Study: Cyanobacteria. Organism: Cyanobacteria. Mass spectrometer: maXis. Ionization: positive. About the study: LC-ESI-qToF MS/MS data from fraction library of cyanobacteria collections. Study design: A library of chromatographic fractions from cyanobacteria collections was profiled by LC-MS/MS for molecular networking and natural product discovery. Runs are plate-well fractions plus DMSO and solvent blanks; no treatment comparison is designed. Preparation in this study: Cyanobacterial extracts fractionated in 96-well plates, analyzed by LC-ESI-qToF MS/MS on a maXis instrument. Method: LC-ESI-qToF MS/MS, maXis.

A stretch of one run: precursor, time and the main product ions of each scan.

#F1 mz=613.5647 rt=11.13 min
strong (>30%): 179.0654 315.1932 543.3981 544.4008 611.3878 611.4165
medium (5-30%): 138.1274 215.1046 226.9449 268.2950 275.1562 309.1728 422.3523 475.4125 515.3685 610.4893 610.6418 611.9555

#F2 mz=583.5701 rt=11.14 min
strong (>30%): 205.0804 231.1518 315.0643 331.1615 369.6522 580.3459 580.6382 581.4033 581.4551
medium (5-30%): 90.9747 172.1008 196.1276 243.0880 282.9507 419.4010 494.5693 538.3951 540.3785

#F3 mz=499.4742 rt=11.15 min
strong (>30%): 226.9501 452.4804 455.3136 494.5634
medium (5-30%): 158.9645 184.8838 207.2098 225.2323 235.2054 253.2160 320.8637 362.9252 456.3214 495.5684 496.5683 497.2472 497.3659 497.4548

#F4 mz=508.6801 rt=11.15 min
strong (>30%): 232.1393 235.1534 256.2591 263.1610 270.3122 282.3256 284.2907 312.3214 326.3457 340.3595 372.0476 441.2909 464.4531 469.3256 505.4250 506.2173 506.4374 506.5282

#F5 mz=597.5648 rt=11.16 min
strong (>30%): 595.3825
medium (5-30%): 133.0973 158.9648 226.9503 276.1314 287.1604 291.1884 297.2436 303.2680 331.1722 335.1788 362.9178 550.4476 563.8235 565.4263 594.5060 595.2729 595.5131

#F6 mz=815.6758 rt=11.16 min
strong (>30%): 158.9625 177.0540 209.0432 226.9515 236.9877 256.9618 294.8176 304.9753 362.9299 375.1936 380.1586 385.3086 392.1976 465.3970 543.3962 683.4206 813.5464 813.6287

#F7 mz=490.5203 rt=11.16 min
strong (>30%): 216.0642 447.3809 487.3195 487.3524 487.3862
medium (5-30%): 110.0917 135.0788 139.0387 217.1115 226.9485 270.3134 363.7887 399.3821 429.3909 449.3456 457.4046 488.2933 488.8343

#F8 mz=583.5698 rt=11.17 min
strong (>30%): 300.3092 301.1822 580.3766 580.4173 581.4035 581.4576
medium (5-30%): 145.0620 189.0017 212.1473 230.1368 260.0040 279.2314 284.1439 286.0623 297.1968 332.2383 427.2578 581.6561

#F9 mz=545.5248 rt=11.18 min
strong (>30%): 481.2640 543.4053
medium (5-30%): 124.0763 243.9380 253.2245 269.2067 279.2307 280.2512 293.2067 335.2568 355.2189 434.2346 441.3202 464.2108 478.2003 543.3135 543.5383 543.9058

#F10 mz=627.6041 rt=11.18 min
strong (>30%): 122.0962 625.5023
medium (5-30%): 122.0456 123.0942 173.0743 187.1661 223.0901 272.2318 309.1502 342.2957 358.3459 393.2127 527.2468 595.3769 624.5032 624.6561 625.3894 625.7841

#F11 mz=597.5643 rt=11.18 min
strong (>30%): 595.3839
medium (5-30%): 135.1184 203.1117 226.1048 226.9542 237.1971 243.9340 279.2316 292.2043 297.2437 325.2374 444.3434 529.4284 553.4313 564.3459 594.4060 594.5040 595.5143

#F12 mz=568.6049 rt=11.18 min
strong (>30%): 158.9631 225.2159 226.9503 294.9395 315.1900 319.2220 362.9304 430.9161 523.4330 565.3599 565.4448
medium (5-30%): 109.1039 253.2164 297.2514 391.4156 469.3501 530.5252 566.4833

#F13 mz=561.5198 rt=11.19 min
strong (>30%): 97.0654 145.1082 214.0886 255.1545 268.2934 293.1608 333.2029 334.2108 335.2167 435.3265 455.3154 468.8265 518.4387 520.5748 558.3964 558.4437 559.4362 559.5282

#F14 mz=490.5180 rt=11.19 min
strong (>30%): 216.0635 242.2844 365.1502 443.3868 487.3540 488.3673 488.8496
medium (5-30%): 167.1034 170.0589 207.0982 216.9257 237.2277 307.0511 326.8938 401.2630 447.3878 452.4709 473.4406

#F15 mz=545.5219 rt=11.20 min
strong (>30%): 275.1997 293.2112 481.2623 542.3890 543.3999
medium (5-30%): 130.1648 176.1406 217.2013 272.1803 362.1579 377.1379 466.4145 475.3760 478.2979 508.4631 541.3685 543.1988 543.4707

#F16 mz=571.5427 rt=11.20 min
strong (>30%): 569.3129 569.4153
medium (5-30%): 104.0625 122.0952 233.1155 253.2155 273.2285 299.1953 304.1895 315.1904 319.2236 380.3929 398.3894 485.3662 524.4327 530.5319 568.4016 569.4981

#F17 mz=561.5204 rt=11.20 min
strong (>30%): 189.0991 217.1397 305.1689 305.2478 333.2059 334.2033 334.2497 493.3182 497.2593 559.4274 559.5205
medium (5-30%): 259.2079 265.1424 285.1803 311.2505 417.3214 499.1958 530.3145

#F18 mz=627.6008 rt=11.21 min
strong (>30%): 625.5014
medium (5-30%): 122.0963 179.0621 191.1458 240.1583 243.0593 317.2043 349.1859 356.2861 357.2332 424.8792 442.3299 465.5254 516.5667 562.4193 595.3744 624.3764 624.4948

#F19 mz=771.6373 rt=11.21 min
strong (>30%): 158.9628 226.9509 362.9311 430.9083 498.9061 566.8911 569.4136 571.4188 637.3932 705.3928
medium (5-30%): 90.9775 151.1481 463.1757 706.3932 762.5247 769.4849 769.5717 769.7560

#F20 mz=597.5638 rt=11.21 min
strong (>30%): 595.3833
medium (5-30%): 164.0827 164.1184 199.0916 206.1495 226.9512 230.0753 291.1962 299.2059 313.1842 318.2151 492.5509 532.7963 536.4539 594.4432 594.5369 594.6428 595.5129

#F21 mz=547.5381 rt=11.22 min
strong (>30%): 545.4163
medium (5-30%): 132.1038 158.9643 169.1239 237.2283 319.2270 363.0704 383.2673 481.2687 482.2697 482.3877 500.3649 503.2335 509.5487 511.4234 544.3916 544.4323 545.3228

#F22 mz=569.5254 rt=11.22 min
strong (>30%): 226.9515 315.1883 362.9247 567.3631
medium (5-30%): 95.0822 161.0963 237.2160 243.1303 265.9580 291.1907 295.0212 417.1460 529.4190 531.5378 551.4001 560.2188 566.6109 567.4430

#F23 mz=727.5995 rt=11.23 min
strong (>30%): 424.2718 592.8003 685.4272 686.4379 723.5969 724.5627 725.5450
medium (5-30%): 220.1315 235.1672 341.1636 388.2461 456.8590 513.3195 557.3732 592.4398 595.2764 657.3504 687.4319

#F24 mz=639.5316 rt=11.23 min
strong (>30%): 136.1076 569.3158 569.4133 570.4184 636.4764 637.4056 637.5006
medium (5-30%): 157.0260 210.1336 271.2254 273.1714 304.2053 315.1842 342.1419 457.3141 459.3631 553.2972 575.4814

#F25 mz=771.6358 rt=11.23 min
strong (>30%): 158.9645 226.9508 362.9243 430.9066 498.9000 566.8854 570.4212 705.3893 767.5420
medium (5-30%): 355.2835 364.2277 446.2675 541.5112 569.4103 637.3996 768.9876 769.5259 769.5455

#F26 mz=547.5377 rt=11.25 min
strong (>30%): 545.4185
medium (5-30%): 111.0424 153.1654 159.1174 237.8355 239.1199 479.4084 480.4057 481.2620 487.1542 503.2472 510.3441 510.8566 527.6183 544.3981 544.4991 545.2477 545.3223

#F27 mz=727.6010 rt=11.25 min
strong (>30%): 198.0903 213.1208 226.9477 256.9572 288.1614 321.2067 419.3639 496.2032 511.2660 524.9161 592.8276 657.4501 685.4345 685.5117 686.4342 724.5722 725.4135 725.4749

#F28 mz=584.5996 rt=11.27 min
strong (>30%): 226.9502 233.1893 251.2003 311.2220 539.4406 581.4204 581.4658 582.4688
medium (5-30%): 181.1215 269.1387 333.2077 361.1212 513.2934 517.3495 527.4239 536.6107 540.4272 582.5612

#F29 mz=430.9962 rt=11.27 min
strong (>30%): 226.9516 429.3267
medium (5-30%): 108.0789 138.0820 147.0809 149.0250 158.9638 174.1342 199.0580 231.0845 261.1240 275.1131 275.1560 311.2857 318.3181 320.8721 415.2480 429.1836

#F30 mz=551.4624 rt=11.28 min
strong (>30%): 481.2602 497.2832 508.5440 509.5514 548.4325 549.4378
medium (5-30%): 282.0172 284.2932 300.1601 347.9044 363.2910 425.2835 439.3338 461.3149 498.2773 503.2436 506.5671 510.5540

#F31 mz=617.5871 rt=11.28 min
strong (>30%): 313.1743 614.3391 615.3501 615.4604
medium (5-30%): 149.0225 173.0802 247.1245 251.2138 419.3523 429.3616 433.2791 485.3982 489.3577 494.5698 495.6501 548.4332 573.3716 614.4908

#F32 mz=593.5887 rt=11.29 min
strong (>30%): 105.0749 388.4580 497.2801 498.2769 525.2857 547.2728 553.3409 575.4623 590.4302 591.4065 591.4606
medium (5-30%): 209.0189 252.9199 322.2238 357.2816 460.3959 526.2870 547.4329

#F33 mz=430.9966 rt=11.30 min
strong (>30%): 226.9501 429.3193
medium (5-30%): 90.9755 113.1363 141.1593 149.0233 149.0466 158.9649 193.1977 228.9522 280.3019 294.9344 320.9144 327.1933 341.3364 428.2524 429.2758 429.3613

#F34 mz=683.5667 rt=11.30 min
strong (>30%): 123.1056 150.1243 228.0994 313.1790 321.2607 354.3429 358.0569 399.3651 415.3153 442.3168 523.2990 566.8915 613.4315 614.3407 615.4636 620.3995 659.0991 681.4745

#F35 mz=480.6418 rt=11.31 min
strong (>30%): 256.3038 441.2993
medium (5-30%): 127.1496 129.9833 149.0199 186.0874 207.2162 228.2707 254.2850 275.1688 289.6935 353.1042 417.4022 418.4150 461.3570 477.3535 478.2784 478.7761

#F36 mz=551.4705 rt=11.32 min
strong (>30%): 497.2800 498.2792 508.5442 509.5471
medium (5-30%): 235.2065 251.1944 298.3112 345.2367 363.1794 475.2949 476.3031 481.2657 481.3699 499.2834 512.7696 548.4414 549.3511 549.4420

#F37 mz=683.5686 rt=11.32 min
strong (>30%): 136.1084 150.1257 158.9643 174.0813 270.2530 271.0779 313.1736 367.2033 597.1759 613.3616 614.3337 619.4514 680.4555 680.5186 680.6243 680.7246 681.4753 681.5248

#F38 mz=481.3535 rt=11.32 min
strong (>30%): 441.2976 441.3350
medium (5-30%): 149.0271 200.0751 247.3023 254.2842 314.0117 411.0522 417.3329 436.2363 442.3028 443.3089 446.2968 446.8055 478.3275 478.4276 479.3028 479.3977

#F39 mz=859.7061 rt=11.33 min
strong (>30%): 198.1070 203.1064 221.1186 226.9481 231.1173 244.9767 301.1359 393.0518 420.9707 438.5026 441.2918 486.3551 489.3964 606.4796 856.5155 857.5156 857.5561 857.6278

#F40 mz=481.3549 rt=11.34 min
strong (>30%): 441.3016
medium (5-30%): 197.2258 242.2839 243.1146 275.1124 282.3173 293.1715 295.2022 297.1540 416.4105 436.3816 442.3005 442.3377 478.3279 479.2626 479.3311 479.3921 481.3603

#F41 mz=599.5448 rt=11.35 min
strong (>30%): 215.1037 226.9498 362.9252 499.3783 596.3859 596.4449 597.3923 597.4473
medium (5-30%): 195.1383 235.2128 253.2262 291.1962 353.2646 500.3763 513.4023 555.4742 596.5194 597.3192

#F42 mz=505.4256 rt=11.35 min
strong (>30%): 155.1119 170.0877 208.0532 227.0906 256.2643 263.0687 270.3143 284.2924 354.3763 417.2596 437.2282 438.2385 445.3555 502.3952 503.3169 503.3715 503.4065 505.4231

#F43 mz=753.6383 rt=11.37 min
strong (>30%): 226.9524 315.0873 321.2480 413.3094 475.2634 485.3464 530.3215 579.4342 684.4878 709.4950 710.3615 710.5085 711.3856 711.4404 711.5191 749.5202 750.5231 751.5089

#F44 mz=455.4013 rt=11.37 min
strong (>30%): 453.3886
medium (5-30%): 95.0820 137.0569 137.1338 140.0406 149.0608 229.1427 231.0805 254.2716 257.0969 296.1494 315.1768 393.2087 416.2920 417.3238 452.4733 453.2644 453.4725

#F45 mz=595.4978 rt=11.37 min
strong (>30%): 184.8885 209.1161 226.9502 294.9376 525.2863 593.4129 593.4763
medium (5-30%): 121.9995 150.1292 216.1109 227.0902 238.0129 282.3095 308.1888 341.1848 362.9288 526.2823 592.4676

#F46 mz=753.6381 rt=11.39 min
strong (>30%): 119.0896 181.1395 226.9498 249.1575 317.2100 420.8757 437.2313 462.2551 513.3665 683.4351 684.4658 709.4995 710.4992 750.4487 750.5037 751.0048 751.4520 751.5045

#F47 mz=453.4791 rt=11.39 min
strong (>30%): 97.9830 156.1367 180.8958 209.1851 282.3116 315.1508 317.2915 365.1538 381.3327 383.1767 385.2125 386.2285 389.1787 413.2597 450.3521 450.4287 451.2207 451.3527

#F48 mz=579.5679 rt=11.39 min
strong (>30%): 143.0874 159.1169 193.1197 222.0836 227.1381 235.0628 254.2862 323.2232 355.3163 365.2907 384.1393 441.2969 536.5775 560.1748 576.4138 576.4579 577.3846 577.4371

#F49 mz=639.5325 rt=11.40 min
strong (>30%): 150.1340 236.1256 237.2215 281.2495 294.2462 333.2050 569.4558 572.4708 636.4193 636.5258 637.3447 637.4343 637.4777 639.5266
medium (5-30%): 155.1041 233.1935 274.1457 427.3130

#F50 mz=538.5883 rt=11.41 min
strong (>30%): 197.1176 536.6096
medium (5-30%): 128.9550 162.1355 215.1263 216.1489 260.1905 265.9587 324.3552 333.9510 413.1961 469.3285 478.5266 492.5431 535.3438 535.4398 536.4400 538.5935

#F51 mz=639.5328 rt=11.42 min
strong (>30%): 164.0820 187.1143 203.1144 217.2004 226.9552 245.0259 259.1268 319.2154 331.1960 349.1919 485.3232 535.4474 569.3141 571.4299 636.4335 637.4307 637.5077 637.6901

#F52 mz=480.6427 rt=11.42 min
strong (>30%): 127.1493 145.0626 175.0746 217.2062 243.2134 256.2585 287.3134 348.4078 396.1338 411.7261 437.3539 441.2960 464.5147 466.4813 477.4868 478.1610 478.7925 479.1361

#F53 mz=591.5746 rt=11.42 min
strong (>30%): 315.1948 525.2850 588.4952 589.4452
medium (5-30%): 152.1128 157.0904 182.9005 209.0585 217.1104 245.0788 275.2043 305.2094 458.2112 492.5370 539.5900 584.8734 589.3417 589.9031

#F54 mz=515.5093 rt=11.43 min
strong (>30%): 193.1196 237.1099
medium (5-30%): 194.1228 238.1130
weak (<5%): 235.2037 513.3086 513.3947

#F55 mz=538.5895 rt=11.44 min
strong (>30%): 215.1287 535.3248 535.4281 536.6145
medium (5-30%): 51.9807 165.1592 198.1164 223.1254 254.2967 260.1797 265.9681 282.3130 318.8099 324.3613 410.1797 487.7673 536.3281 536.8315

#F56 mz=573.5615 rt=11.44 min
strong (>30%): 571.4307
medium (5-30%): 148.1219 157.0927 163.1469 165.1566 226.9468 251.1998 253.2108 293.2035 442.2898 530.5232 531.5221 543.9752 555.3857 570.3199 570.5567 571.3103 571.6001

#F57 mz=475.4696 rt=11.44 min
strong (>30%): 473.3534
medium (5-30%): 126.1035 133.0862 177.1313 191.1447 196.1340 200.9450 270.9852 288.1129 336.9197 352.3628 427.2878 441.7711 459.1566 459.2846 472.3176 472.4802 473.4513

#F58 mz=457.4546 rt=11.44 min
strong (>30%): 455.3114
medium (5-30%): 166.0887 181.0643 182.0775 184.8886 185.8940 199.0681 232.1310 243.0952 268.1691 320.8869 376.3712 397.3602 421.2223 454.3912 454.5135 455.2065 455.5106

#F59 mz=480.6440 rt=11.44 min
strong (>30%): 124.1183 170.0560 375.3708 440.3644 441.2975 478.3723
medium (5-30%): 174.0833 202.1455 211.1726 226.9460 282.3264 287.1208 323.1268 337.3325 349.1580 446.4212 477.5819 478.2471

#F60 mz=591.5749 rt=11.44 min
strong (>30%): 173.0779 315.1942 339.3528 525.2879 555.4446 589.4467 589.5859
medium (5-30%): 122.0979 130.1666 180.0830 247.1231 296.3301 309.2267 334.2552 449.3563 453.4061 517.3285 590.0571

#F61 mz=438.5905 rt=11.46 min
strong (>30%): 158.9606 195.0286 204.0901 219.0890 228.2389 253.1136 263.0898 284.2833 301.1509 369.1859 376.3582 377.3587 380.2670 380.3563 391.2128 419.3973 436.3516 436.4035

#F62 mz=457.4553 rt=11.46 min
strong (>30%): 455.3110
medium (5-30%): 127.0791 129.9823 133.1018 196.1723 223.0176 270.2805 287.1299 319.2228 321.1436 372.2124 393.2164 397.3473 398.3517 404.3599 413.3518 430.2528 454.3987

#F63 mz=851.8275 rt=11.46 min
strong (>30%): 226.9516 430.9092 457.3107 583.8701
medium (5-30%): 90.9729 153.0535 207.0428 289.1395 362.9332 367.1663 367.2028 371.1613 438.4828 500.3211 595.4349 620.3920 849.5214 849.6101

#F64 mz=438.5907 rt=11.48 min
strong (>30%): 105.0728 182.8915 186.2207 191.1825 201.0684 227.1280 242.2884 270.3164 275.1204 291.1391 299.1240 315.1493 316.1533 371.0616 371.1662 398.0628 432.3022 436.5074

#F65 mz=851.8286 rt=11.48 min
strong (>30%): 130.0866 157.1221 158.9620 215.1018 226.9513 235.0922 243.9451 434.2903 438.5067 511.3699 581.4363 649.4138 719.3664 833.6426 847.5300 848.5245 848.6183 849.6003

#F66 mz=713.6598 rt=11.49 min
strong (>30%): 711.4308
medium (5-30%): 132.9848 135.1249 151.0024 233.0756 233.1164 297.1828 327.2021 373.2457 436.2455 442.3175 497.3480 544.4072 581.3975 643.3989 710.4711 711.5325 711.9569

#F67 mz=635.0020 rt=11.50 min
strong (>30%): 226.9518 362.9295 430.9117 633.4711
medium (5-30%): 109.0793 158.9640 291.2104 321.2505 363.9331 380.3135 381.2026 498.9005 569.3121 631.4496 631.4921 632.4398 632.5039 632.5518

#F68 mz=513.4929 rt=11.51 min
strong (>30%): 235.0934
medium (5-30%): 226.9488 233.0745 236.0965 254.2846 510.3472 510.5553 511.2780 511.3685 511.5610
weak (<5%): 109.1003 122.1222 193.1202 217.2086 227.1765 317.2729 327.9296 340.3500

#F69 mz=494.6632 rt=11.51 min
strong (>30%): 226.9519 270.3203 455.3119 492.5431
medium (5-30%): 108.0843 109.1000 158.9686 227.2010 251.1206 254.2804 293.8042 393.2115 448.3653 454.0114 459.7872 468.1015 480.4074 492.8023

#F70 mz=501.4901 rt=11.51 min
strong (>30%): 226.9508
medium (5-30%): 158.9622 225.0727 255.2236 265.9706 306.1617 320.8626 354.2397 362.9265 370.0474 437.2318 458.9445 496.8832 497.8151 498.3810 499.2693 499.3194 499.3813

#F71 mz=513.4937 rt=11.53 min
strong (>30%): 235.0940
medium (5-30%): 236.0975 237.1030 510.5600
weak (<5%): 233.0745 326.3392 417.3368 443.3485 470.3640 471.3680 496.4446 511.3698 511.5665

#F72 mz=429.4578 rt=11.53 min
strong (>30%): 165.0901 226.9522
medium (5-30%): 121.1032 149.0963 158.9618 159.1468 163.1112 166.0923 175.1144 177.0889 191.1033 205.1221 219.1398 289.2232 317.2413 401.3457 415.2456 427.2444

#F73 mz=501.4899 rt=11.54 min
strong (>30%): 226.9523 499.3735
medium (5-30%): 158.9654 184.8866 220.0714 227.9651 228.9616 232.9743 265.9627 276.2048 294.9411 362.9274 377.3520 437.2375 438.2439 445.6981 498.4168 499.7885

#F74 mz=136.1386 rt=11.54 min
strong (>30%): 120.0786 121.0880
medium (5-30%): 84.0666 106.0670 107.0714 107.8880 108.0886 121.0341 122.0910
